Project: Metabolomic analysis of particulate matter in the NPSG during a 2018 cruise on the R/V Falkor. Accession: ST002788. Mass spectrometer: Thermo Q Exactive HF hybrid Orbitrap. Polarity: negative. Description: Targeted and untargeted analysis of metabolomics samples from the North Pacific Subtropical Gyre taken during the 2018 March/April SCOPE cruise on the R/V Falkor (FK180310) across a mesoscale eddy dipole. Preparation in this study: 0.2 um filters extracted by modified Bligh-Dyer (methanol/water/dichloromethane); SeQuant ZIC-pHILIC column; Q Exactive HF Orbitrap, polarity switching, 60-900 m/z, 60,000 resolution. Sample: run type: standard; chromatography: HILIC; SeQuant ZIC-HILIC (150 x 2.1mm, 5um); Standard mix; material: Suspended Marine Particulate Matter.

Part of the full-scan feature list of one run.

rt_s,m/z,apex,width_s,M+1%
1244,158.046,1.5e5,20,-
1244,199.062,1.5e5,12,-
1244,162.030,1.4e5,11,-
1244,135.067,1.3e5,14,-
1244,196.062,1.3e5,13,-
1244,226.073,1.1e5,4,-
1244,141.030,1.0e5,11,-
1244,230.105,1.0e5,12,-
1244,194.057,9.2e4,6,-
1245,116.024,3.5e5,8,-
1245,203.057,2.1e5,6,-
1245,228.089,2.0e5,11,-
1245,203.093,2.0e5,15,-
1245,151.062,1.7e5,6,-
1245,151.050,1.7e5,13,-
1245,185.082,1.6e5,40,-
1245,149.035,1.6e5,6,-
1245,174.078,1.5e5,11,-
1245,200.094,1.3e5,12,-
1245,204.089,1.3e5,20,-
1245,172.051,1.2e5,11,-
1245,84.027,1.1e5,11,-
1245,188.094,1.1e5,11,-
1245,211.946,9.5e4,6,-
1245,339.905,8.7e4,7,-
1246,256.947,2.0e5,57,-
1246,191.975,1.6e5,29,-
1246,60.973,1.5e5,8,-
1246,265.910,1.3e5,6,-
1246,127.039,1.1e5,12,-
1247,104.024,1.6e5,31,-
1247,207.088,1.2e5,13,-
1247,92.032,1.1e5,16,-
1247,265.921,9.0e4,12,-
1248,76.987,1.5e5,26,-
1249,61.027,3.0e5,39,-
1249,60.978,1.2e5,14,-
1249,61.008,1.2e5,6,-
1250,60.869,5.8e5,9,-
1250,61.003,4.1e5,7,-
